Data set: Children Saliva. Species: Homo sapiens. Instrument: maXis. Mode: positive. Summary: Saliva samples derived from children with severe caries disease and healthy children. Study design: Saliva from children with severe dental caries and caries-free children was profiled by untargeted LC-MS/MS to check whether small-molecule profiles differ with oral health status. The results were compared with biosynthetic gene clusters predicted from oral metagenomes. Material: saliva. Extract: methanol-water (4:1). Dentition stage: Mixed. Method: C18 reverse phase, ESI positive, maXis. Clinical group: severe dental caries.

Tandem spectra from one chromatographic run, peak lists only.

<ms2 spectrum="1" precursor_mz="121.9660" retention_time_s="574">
<mz>103.9548 121.9669</mz>
<rel_int>16 100</rel_int>
</ms2>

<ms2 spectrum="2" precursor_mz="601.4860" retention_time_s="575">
<mz>164.9841 178.9609 178.9990 179.9964 180.9829 194.9973 206.0098 214.9937 229.0038 263.1088 267.0916 269.0120 283.0929 297.0883 435.2766 449.2982 516.4085 601.4885</mz>
<rel_int>18 15 22 15 34 28 14 26 60 22 12 13 23 16 13 12 15 100</rel_int>
</ms2>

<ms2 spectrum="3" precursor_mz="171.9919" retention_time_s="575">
<mz>148.9735 162.9967 171.9914</mz>
<rel_int>46 21 100</rel_int>
</ms2>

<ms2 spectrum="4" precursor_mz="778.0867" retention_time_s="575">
<mz>123.1214 178.9987 252.9635 254.9964 281.0501 327.2633 339.1147 363.1693 371.1001 424.1768 461.0114 469.9831 510.2968 575.5083 693.9907 695.0082 775.6308 778.0864</mz>
<rel_int>17 21 15 15 26 15 12 13 16 13 15 18 13 13 100 16 13 16</rel_int>
</ms2>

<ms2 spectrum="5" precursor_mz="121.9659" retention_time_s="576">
<mz>103.9568 121.9657</mz>
<rel_int>10 100</rel_int>
</ms2>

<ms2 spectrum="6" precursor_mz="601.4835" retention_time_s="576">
<mz>179.0037 180.9832 181.9945 195.0031 195.9940 197.0103 198.9866 210.9982 211.9948 229.0113 249.0868 265.1054 281.0985 295.2778 435.2782 599.5353 601.4807</mz>
<rel_int>24 8 9 25 12 25 11 9 13 3 11 9 11 8 12 5 100</rel_int>
</ms2>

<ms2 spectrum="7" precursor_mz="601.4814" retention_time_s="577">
<mz>164.9830 179.0002 180.0040 183.1427 197.0096 198.9872 263.0878 268.0893 304.1152 345.2323 406.3965 583.4688 599.6310 601.4832</mz>
<rel_int>16 24 8 7 8 13 9 5 12 10 8 15 7 100</rel_int>
</ms2>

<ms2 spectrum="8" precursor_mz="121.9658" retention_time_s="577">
<mz>103.9523 121.9635</mz>
<rel_int>31 100</rel_int>
</ms2>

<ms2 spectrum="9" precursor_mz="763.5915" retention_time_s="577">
<mz>178.9988 228.9966 240.0003 255.0016 283.0248 290.0034 325.0941 341.0959 341.2632 464.0654 513.2938 601.4747 602.4854 610.3975 677.4636 693.9799 694.0149 761.6525</mz>
<rel_int>33 30 29 35 32 27 35 25 21 21 27 100 24 23 25 23 23 24</rel_int>
</ms2>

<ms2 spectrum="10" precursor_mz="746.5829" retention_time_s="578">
<mz>224.9845 226.9800 238.9686 238.9990 239.9940 240.9806 254.9913 281.1988 325.0738 328.0868 329.0863 340.0877 341.1159 409.1649 477.2723 494.2671 578.3449 746.5857</mz>
<rel_int>36 23 33 82 45 56 47 20 31 21 19 33 26 45 21 24 19 100</rel_int>
</ms2>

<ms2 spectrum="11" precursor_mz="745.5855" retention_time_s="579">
<mz>139.1036 224.9920 225.9957 239.0026 240.9815 373.1031 408.1940 424.1897 425.2079 499.3316 509.2971 577.3488 580.3840 678.4844 679.4751 701.4915 729.5344 745.5799</mz>
<rel_int>12 29 23 19 24 13 16 13 18 13 31 14 13 18 18 14 13 100</rel_int>
</ms2>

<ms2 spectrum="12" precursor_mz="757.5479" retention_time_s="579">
<mz>238.9698 239.0043 240.9994 254.9972 257.0203 269.9777 270.9912 323.0974 339.0863 341.1060 509.2859 510.2971 591.3832 677.4877 678.4883 741.5099 753.5808 757.5490</mz>
<rel_int>33 82 20 46 28 26 61 37 34 33 39 44 36 26 32 21 22 100</rel_int>
</ms2>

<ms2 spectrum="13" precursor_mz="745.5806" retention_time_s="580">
<mz>224.9884 226.9818 239.0028 240.0164 240.9859 270.9879 310.1023 326.0690 411.1737 413.1925 466.0525 477.2673 493.2699 560.6195 562.3652 661.4471 678.4966 745.5781</mz>
<rel_int>85 46 81 22 100 20 20 23 32 23 20 25 32 22 25 23 43 85</rel_int>
</ms2>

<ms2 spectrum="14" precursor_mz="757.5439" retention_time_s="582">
<mz>234.9811 238.9673 239.0078 243.0172 254.9983 256.9958 323.0803 343.1171 407.1900 491.2766 491.3115 493.2350 509.2928 509.3556 510.2989 677.4785 678.4877 757.5536</mz>
<rel_int>10 20 28 10 22 10 12 9 13 10 11 9 20 10 32 10 12 100</rel_int>
</ms2>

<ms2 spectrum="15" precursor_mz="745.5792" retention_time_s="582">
<mz>97.1104 111.1170 139.0786 181.1225 195.0052 225.9995 238.9974 240.9893 254.9969 284.0233 411.2102 494.2617 579.3702 595.3971 677.4605 678.4824 727.6912 745.5872</mz>
<rel_int>32 24 31 29 24 37 50 25 69 27 39 35 35 28 24 25 24 100</rel_int>
</ms2>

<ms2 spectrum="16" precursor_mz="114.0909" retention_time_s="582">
<mz>113.0674 113.2929 113.4679 114.0912</mz>
<rel_int>11 5 2 100</rel_int>
</ms2>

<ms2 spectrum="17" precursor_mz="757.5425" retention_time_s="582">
<mz>81.0730 230.9945 238.9669 238.9982 241.0044 255.0006 256.9717 323.1004 341.1088 347.2531 407.2043 509.2938 510.2940 647.4608 677.4606 677.5019 738.5309 747.5521</mz>
<rel_int>54 33 51 80 51 100 47 53 60 36 48 69 36 34 47 37 33 33</rel_int>
</ms2>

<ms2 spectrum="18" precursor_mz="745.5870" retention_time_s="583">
<mz>206.1983 221.9626 224.9895 239.0072 255.0001 309.0823 326.0832 341.0751 355.0754 371.0987 393.1805 409.1947 494.2575 509.2979 577.3654 581.3895 741.6858 745.5861</mz>
<rel_int>20 24 76 88 57 19 26 19 20 28 20 20 26 34 26 27 22 100</rel_int>
</ms2>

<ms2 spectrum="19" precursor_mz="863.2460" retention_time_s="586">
<mz>251.2420 281.0498 283.0475 355.0650 400.9812 429.0832 445.1254 472.1515 594.3578 663.5571 782.7020 840.6082 841.6425 842.7247 845.6784 860.5344 863.2503</mz>
<rel_int>17 16 15 11 11 11 7 14 9 11 16 10 6 10 10 18 100</rel_int>
</ms2>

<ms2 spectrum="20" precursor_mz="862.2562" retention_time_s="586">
<mz>203.1228 266.9972 281.0624 301.7114 307.1999 356.0740 371.0999 371.1613 371.2450 415.0394 507.2650 583.4234 593.3528 604.4133 607.5320 663.4643 858.1541 862.2500</mz>
<rel_int>9 12 7 11 12 11 12 13 7 6 6 5 7 10 10 7 8 100</rel_int>
</ms2>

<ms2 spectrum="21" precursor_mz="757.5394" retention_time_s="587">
<mz>95.0609 236.9909 239.0015 240.9458 254.9939 256.9752 285.0719 339.0958 341.1088 493.2810 496.2569 509.3041 511.2985 539.4547 677.4981 678.4983 755.6009 757.5405</mz>
<rel_int>35 29 96 36 52 30 28 100 29 25 33 57 30 29 31 48 28 88</rel_int>
</ms2>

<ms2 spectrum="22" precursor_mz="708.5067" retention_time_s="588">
<mz>327.0766 328.0752 336.9313 383.1396 383.1922 384.1547 439.2089 440.2004 495.2680 496.2593 551.3299 552.3442 607.3892 608.3940 663.4563 664.4561 665.4775 706.1183</mz>
<rel_int>7 10 8 42 13 12 100 27 43 16 66 39 86 31 42 30 15 10</rel_int>
</ms2>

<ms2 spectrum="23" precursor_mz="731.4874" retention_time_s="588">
<mz>327.0763 439.1977 440.2112 495.2657 496.2664 551.3156 607.3757 609.4113 663.4490 664.4801 686.4415 687.4456 688.4460 728.4685 731.4924</mz>
<rel_int>7 5 10 14 7 4 4 9 10 6 10 24 15 3 100</rel_int>
</ms2>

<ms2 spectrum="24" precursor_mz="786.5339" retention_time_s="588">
<mz>122.0961 123.0908 124.0866 124.1138 125.0845 194.9789 383.1335 439.2018 440.2065 495.2676 551.3368 552.4192 607.3757 607.4225 608.4100 663.4528 664.4551 665.4591</mz>
<rel_int>13 21 100 4 25 7 7 11 7 7 13 5 13 8 6 42 13 7</rel_int>
</ms2>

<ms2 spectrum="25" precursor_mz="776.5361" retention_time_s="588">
<mz>110.0757 111.0914 113.0724 114.0895 115.0846 266.9974 327.0769 371.0889 383.1378 439.2012 495.2714 496.2691 497.2714 551.3284 607.3873 663.4521 664.4552 776.5270</mz>
<rel_int>14 45 44 31 16 15 23 14 33 30 50 19 11 38 44 100 42 20</rel_int>
</ms2>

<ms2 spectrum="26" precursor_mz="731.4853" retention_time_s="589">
<mz>127.1451 254.9767 327.0833 383.1486 421.2805 439.2148 495.2609 495.2888 551.2964 551.3351 607.4009 608.3982 663.4611 663.4979 664.4615 686.4274 687.4326 688.4395</mz>
<rel_int>15 49 28 41 38 75 40 50 51 75 42 22 100 46 43 42 70 50</rel_int>
</ms2>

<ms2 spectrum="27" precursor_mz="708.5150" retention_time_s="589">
<mz>97.0653 327.0764 328.0754 383.1427 439.2028 440.2019 441.2052 495.2695 496.2753 497.2796 551.3352 552.3440 607.3953 608.3895 663.4604 664.4568 664.4857 708.5110</mz>
<rel_int>12 29 21 32 38 36 21 87 49 21 100 17 49 22 99 54 45 61</rel_int>
</ms2>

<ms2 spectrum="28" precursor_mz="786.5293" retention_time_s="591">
<mz>121.0788 123.0901 124.0852 124.1197 125.0815 126.1249 127.1101 289.0100 383.1398 439.1905 495.2832 551.3171 607.3880 608.3989 663.4504 664.4369 664.4682 665.4530</mz>
<rel_int>17 40 100 16 49 19 14 19 25 23 19 16 21 16 54 21 22 21</rel_int>
</ms2>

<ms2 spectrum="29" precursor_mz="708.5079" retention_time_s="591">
<mz>307.1172 327.0732 329.0796 337.9460 439.2026 495.2552 496.2653 497.2724 551.3219 552.3481 607.3909 609.4058 663.4563 664.4576 705.4430 706.1218 706.5118 708.5066</mz>
<rel_int>15 35 21 17 23 52 72 18 14 51 47 17 100 18 19 15 19 56</rel_int>
</ms2>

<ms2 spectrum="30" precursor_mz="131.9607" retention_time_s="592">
<mz>83.5912 121.9656 121.9867 131.9626</mz>
<rel_int>4 100 4 67</rel_int>
</ms2>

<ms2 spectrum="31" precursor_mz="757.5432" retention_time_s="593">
<mz>238.9639 239.0025 241.0000 252.9837 255.0030 257.0112 268.9770 323.1162 407.1891 423.1854 424.1868 425.2027 465.2298 509.3005 511.2879 575.3867 677.4882 743.5296</mz>
<rel_int>29 100 17 19 34 20 20 14 21 20 14 53 17 44 14 14 47 17</rel_int>
</ms2>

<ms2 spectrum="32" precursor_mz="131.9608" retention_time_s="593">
<mz>121.9663 129.9403 131.9624</mz>
<rel_int>100 2 26</rel_int>
</ms2>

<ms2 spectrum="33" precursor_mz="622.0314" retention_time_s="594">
<mz>209.1883 238.1519 264.9436 274.9385 353.1913 477.9971 559.0307 619.4405 619.5917 622.0259</mz>
<rel_int>13 12 21 12 2 22 4 4 10 100</rel_int>
</ms2>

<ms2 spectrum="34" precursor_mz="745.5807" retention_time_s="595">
<mz>224.9905 226.9880 239.0040 240.0047 240.9837 252.9833 255.0003 256.9833 257.9784 270.9946 309.0835 325.0768 327.0859 339.0966 393.1723 509.2915 577.3634 745.5866</mz>
<rel_int>44 14 100 18 41 13 23 23 13 17 21 40 13 17 14 16 20 96</rel_int>
</ms2>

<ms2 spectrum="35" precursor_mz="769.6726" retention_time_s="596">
<mz>137.1336 178.9985 180.9921 195.0058 195.9964 197.0111 200.9721 212.9734 213.0071 229.0000 255.0031 255.9988 267.0885 684.3967 767.6348 767.7482 767.7993 769.6661</mz>
<rel_int>6 13 17 8 7 13 6 8 10 10 8 7 6 8 7 8 9 100</rel_int>
</ms2>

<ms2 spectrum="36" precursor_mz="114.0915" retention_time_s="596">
<mz>113.0350 113.0704 114.0902 114.1085 114.1440</mz>
<rel_int>17 84 100 27 6</rel_int>
</ms2>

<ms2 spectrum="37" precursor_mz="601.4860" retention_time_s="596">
<mz>164.9859 179.0026 180.9794 194.9967 195.9856 196.9991 213.0063 214.9893 229.0022 229.9987 230.9950 236.0144 267.0768 283.0821 297.0928 435.3214 436.2961 601.4860</mz>
<rel_int>7 13 7 11 5 6 12 7 11 9 5 7 7 4 5 5 4 100</rel_int>
</ms2>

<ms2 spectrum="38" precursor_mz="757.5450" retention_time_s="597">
<mz>117.0941 201.2234 239.0158 240.0033 252.9428 252.9903 254.9986 256.9757 257.0082 257.9761 270.9941 407.1946 423.1800 439.2048 477.2260 509.2965 677.4787 757.5529</mz>
<rel_int>21 19 27 37 27 32 49 27 68 33 26 45 19 22 19 73 32 100</rel_int>
</ms2>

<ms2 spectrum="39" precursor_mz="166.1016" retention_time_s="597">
<mz>124.0799 125.0817 149.0907 166.1039</mz>
<rel_int>17 21 13 100</rel_int>
</ms2>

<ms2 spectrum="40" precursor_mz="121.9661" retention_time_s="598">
<mz>92.9314 95.0581 100.9420 103.9562 121.9660</mz>
<rel_int>2 1 2 11 100</rel_int>
</ms2>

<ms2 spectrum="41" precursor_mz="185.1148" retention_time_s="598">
<mz>99.9700 114.9556 115.9604 116.9722 119.9766 126.9675 127.9741 130.9615 141.9857 142.9621 143.9597 148.9624 161.9691 162.9689 162.9993 163.9582 179.9773 185.1141</mz>
<rel_int>11 10 11 20 11 16 19 15 15 11 80 11 75 25 20 20 20 100</rel_int>
</ms2>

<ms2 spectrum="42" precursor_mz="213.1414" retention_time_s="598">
<mz>119.0642 152.0617 153.0957 170.9527 171.9575 172.9663 173.1061 191.0074 195.1352 195.1720 213.1408</mz>
<rel_int>12 8 10 3 6 6 9 6 12 7 100</rel_int>
</ms2>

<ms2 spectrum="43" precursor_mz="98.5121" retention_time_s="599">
<mz>77.9987 78.9971 81.9544 82.9979 83.9966 87.0040 88.0044 89.0030 89.9774 92.9956 96.0115 97.0091</mz>
<rel_int>13 16 7 16 16 100 67 8 4 7 18 30</rel_int>
</ms2>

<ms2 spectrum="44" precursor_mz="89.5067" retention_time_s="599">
<mz>76.9999 77.9975 78.9989 82.9980 83.9949 86.0059 87.0049 88.0047</mz>
<rel_int>8 46 11 5 8 9 100 42</rel_int>
</ms2>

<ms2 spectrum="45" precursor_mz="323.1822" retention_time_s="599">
<mz>142.9922 173.1395 179.0705 196.8894 221.0800 240.0937 259.0689 259.0980 274.9048 300.2376 301.1972 301.8824 301.9223 303.8944 313.9262 321.1649 321.2389 323.1833</mz>
<rel_int>19 19 32 20 21 27 20 26 30 22 22 22 22 22 20 100 26 86</rel_int>
</ms2>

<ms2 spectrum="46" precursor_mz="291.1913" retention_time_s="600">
<mz>159.0302 161.9722 223.1421 227.0548 230.8927 233.9208 244.8891 248.8969 248.9928 261.1473 262.2027 266.8746 267.0620 267.9106 268.8732 284.8823 286.8907 291.1917</mz>
<rel_int>14 14 14 14 17 19 14 16 14 14 15 15 15 15 15 26 19 100</rel_int>
</ms2>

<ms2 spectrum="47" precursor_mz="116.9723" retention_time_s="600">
<mz>102.9411 105.9375 113.9687 114.0938 114.9622 116.9733</mz>
<rel_int>10 24 29 20 23 100</rel_int>
</ms2>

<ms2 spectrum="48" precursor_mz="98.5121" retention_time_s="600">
<mz>74.9409 77.9983 82.9970 83.9362 86.0074 87.0040 88.0051 89.0060 90.0064 90.9482 96.0088 97.0092</mz>
<rel_int>3 26 10 3 3 100 15 4 13 8 20 7</rel_int>
</ms2>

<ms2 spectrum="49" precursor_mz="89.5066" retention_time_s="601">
<mz>77.9989 82.9967 86.0051 87.0037</mz>
<rel_int>23 5 2 100</rel_int>
</ms2>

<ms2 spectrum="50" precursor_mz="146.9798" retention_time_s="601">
<mz>106.0075 109.9746 113.9644 119.9755 122.9657 123.9642 124.0140 125.0340 129.9706 130.0069 131.9636 132.9682 133.9610 134.0108 140.9530 141.9584 142.0332 146.9810</mz>
<rel_int>8 5 15 15 9 100 14 5 8 19 13 7 29 5 6 5 5 86</rel_int>
</ms2>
